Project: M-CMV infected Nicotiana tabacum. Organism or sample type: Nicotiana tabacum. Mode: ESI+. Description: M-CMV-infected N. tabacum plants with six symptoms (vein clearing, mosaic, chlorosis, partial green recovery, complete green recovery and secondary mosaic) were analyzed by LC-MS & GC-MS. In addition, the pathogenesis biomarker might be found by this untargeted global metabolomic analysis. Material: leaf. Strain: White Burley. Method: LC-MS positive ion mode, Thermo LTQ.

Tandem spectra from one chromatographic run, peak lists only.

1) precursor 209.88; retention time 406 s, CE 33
195.79/5
193.04/7
192.14/3
191.03/2
177.82/100
163.95/6
134.97/3
133.98/4

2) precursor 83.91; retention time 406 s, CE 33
83.85/100

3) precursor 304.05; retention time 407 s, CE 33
286.83/100
285.03/3
271.99/3
199.05/17

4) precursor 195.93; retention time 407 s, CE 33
181.66/5
163.96/100
162.99/6

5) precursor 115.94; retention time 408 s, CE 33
115.85/77
96.87/3
86.87/2
83.88/100

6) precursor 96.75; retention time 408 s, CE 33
96.83/100
78.89/1
68.92/1
67.93/1

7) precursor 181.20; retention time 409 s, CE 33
164.04/4
162.96/19
162.05/6
161.03/2
148.82/22
135.92/3
134.99/31
133.98/100
132.91/55
131.91/3

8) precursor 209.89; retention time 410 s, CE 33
195.69/6
192.95/6
192.23/3
191.10/2
177.86/100
163.98/6
134.99/3
134.08/4

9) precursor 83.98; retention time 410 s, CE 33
83.89/100
83.03/1

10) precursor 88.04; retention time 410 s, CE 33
87.91/100
86.84/8

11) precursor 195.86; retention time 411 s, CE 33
181.86/6
178.92/2
177.98/4
177.03/3
163.92/100
163.19/16

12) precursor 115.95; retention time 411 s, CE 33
115.92/76
96.94/3
86.90/2
83.82/100

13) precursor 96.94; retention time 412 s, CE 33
96.84/100
78.74/2
69.07/1

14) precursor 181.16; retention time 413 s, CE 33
164.07/4
162.96/22
162.02/7
160.90/2
148.84/14
136.00/3
135.00/29
133.99/100
132.93/56
132.04/3

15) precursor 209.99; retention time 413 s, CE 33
195.67/7
192.86/10
191.90/3
190.95/3
177.76/100
177.13/6
163.99/6
135.08/3
133.95/4

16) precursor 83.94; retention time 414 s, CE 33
83.79/100
80.90/1

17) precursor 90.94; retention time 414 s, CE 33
90.93/100
61.93/3

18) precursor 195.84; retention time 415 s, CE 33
181.71/5
179.12/4
178.08/8
177.17/7
163.89/100
163.09/24

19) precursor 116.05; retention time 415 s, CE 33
115.94/62
98.00/2
96.88/8
87.92/2
86.83/3
83.81/100

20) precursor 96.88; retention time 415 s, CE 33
96.91/100
78.95/3
54.98/1

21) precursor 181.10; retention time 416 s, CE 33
164.05/3
163.07/22
162.12/8
161.13/2
148.90/7
135.01/23
134.06/100
133.09/64
132.14/5

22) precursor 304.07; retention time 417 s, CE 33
286.84/100
286.14/24
199.03/19
110.93/3

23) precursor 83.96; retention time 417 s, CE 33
83.94/100

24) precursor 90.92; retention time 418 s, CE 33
90.85/100
74.06/2
72.99/4
72.02/1
62.94/1
61.92/3
59.93/1

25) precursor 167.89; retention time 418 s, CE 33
167.99/5
150.97/45
149.98/100
148.95/34
140.02/27
138.90/11
135.96/2
134.86/15
131.94/7
130.88/3
125.01/2
123.04/6
122.04/14
120.87/35
106.96/3
84.94/9
83.96/48

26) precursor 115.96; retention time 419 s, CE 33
115.86/72
97.95/3
97.03/12
86.77/3
83.79/100

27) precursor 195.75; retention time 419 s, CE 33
181.66/4
179.03/10
177.86/39
177.01/33
168.07/2
167.13/6
164.03/100
162.97/72
153.10/3
150.91/4
150.00/3
149.06/7
139.09/2
138.03/2
135.17/5
134.07/5
133.14/3
88.93/2

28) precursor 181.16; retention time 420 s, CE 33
164.12/4
163.03/24
162.04/8
148.92/4
136.04/3
135.01/30
134.06/100
133.08/60
132.11/3

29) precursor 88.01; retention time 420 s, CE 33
87.97/100
87.03/14

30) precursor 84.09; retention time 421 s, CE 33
83.84/100

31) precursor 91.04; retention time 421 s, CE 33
90.94/100
73.89/2
72.92/7

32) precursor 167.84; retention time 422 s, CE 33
168.05/3
150.96/43
149.87/100
148.88/34
139.95/19
139.11/14
136.09/2
134.99/4
131.95/4
130.99/3
124.90/4
123.07/6
121.87/12
120.99/31
119.91/3
104.96/2
84.99/9
83.84/47

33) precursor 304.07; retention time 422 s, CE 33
286.76/100
199.02/16

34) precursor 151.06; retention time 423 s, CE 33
151.04/37
148.75/2
134.06/6
132.94/42
131.86/59
131.16/8
124.07/13
122.98/100
121.95/14
109.04/3
106.99/6
104.93/5
104.02/3
88.88/4

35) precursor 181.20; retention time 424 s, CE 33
163.96/5
162.95/24
161.94/6
160.84/2
136.03/3
135.00/31
133.94/100
132.92/59
132.19/4

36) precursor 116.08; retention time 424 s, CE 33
115.95/75
98.02/3
96.89/9
86.88/3
83.87/100

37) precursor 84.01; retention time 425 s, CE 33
83.91/100

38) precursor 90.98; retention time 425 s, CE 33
90.89/100
73.95/3
73.01/7
61.90/5

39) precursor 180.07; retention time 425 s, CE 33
180.02/4
163.06/99
162.01/29
160.91/15
151.96/5
150.95/9
148.03/2
146.90/5
144.95/3
136.04/2
135.04/25
134.04/100
133.07/82
131.92/11
123.02/3
74.04/2

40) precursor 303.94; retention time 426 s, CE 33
286.92/100
286.25/16
285.36/4
199.11/21
198.50/2
110.94/2

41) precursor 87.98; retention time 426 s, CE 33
87.84/100
71.03/1
69.93/1
59.94/1
58.91/1
57.94/1

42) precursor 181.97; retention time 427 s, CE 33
165.02/3
163.81/29
163.14/6
162.00/3
135.92/6
134.98/40
133.98/100
132.92/49

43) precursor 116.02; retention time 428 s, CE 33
115.97/76
96.88/8
87.96/2
86.87/3
83.89/100

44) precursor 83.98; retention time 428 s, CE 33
83.77/100

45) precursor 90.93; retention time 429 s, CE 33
90.99/100
72.91/4

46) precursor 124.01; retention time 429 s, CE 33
123.95/81
106.90/100
94.95/3
67.78/8
56.90/2

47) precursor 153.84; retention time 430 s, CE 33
153.87/5
136.90/4
135.92/100
135.07/27
125.91/4
124.94/4
109.08/3
106.95/4

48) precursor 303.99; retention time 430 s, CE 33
286.93/100
286.20/19
285.17/3
199.12/23
110.95/2

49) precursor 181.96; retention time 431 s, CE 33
164.89/3
163.92/27
163.27/11
161.93/4
136.00/5
135.02/39
133.94/100
133.02/55

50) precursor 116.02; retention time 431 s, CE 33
115.83/68
97.94/2
96.89/7
87.89/2
86.89/3
83.82/100

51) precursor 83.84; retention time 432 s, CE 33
83.83/100

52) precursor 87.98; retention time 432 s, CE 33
87.88/100
86.93/9

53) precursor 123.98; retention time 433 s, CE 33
123.90/77
106.95/100
105.96/6
95.04/3
67.83/10

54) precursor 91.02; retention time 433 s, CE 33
90.83/100
72.88/3

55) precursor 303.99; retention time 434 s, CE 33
286.88/100
285.46/5
199.17/17

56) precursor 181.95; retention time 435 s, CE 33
165.01/2
163.93/30
163.22/8
161.97/3
160.95/2
136.05/5
135.03/36
134.08/100
133.07/51

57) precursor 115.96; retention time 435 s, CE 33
115.87/69
97.87/2
96.89/6
87.90/2
86.95/2
83.91/100

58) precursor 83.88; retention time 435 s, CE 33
83.83/100
82.88/1

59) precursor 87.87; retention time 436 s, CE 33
87.89/100
86.91/12

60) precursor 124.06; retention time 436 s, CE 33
123.96/80
106.76/100
94.89/2
67.92/10
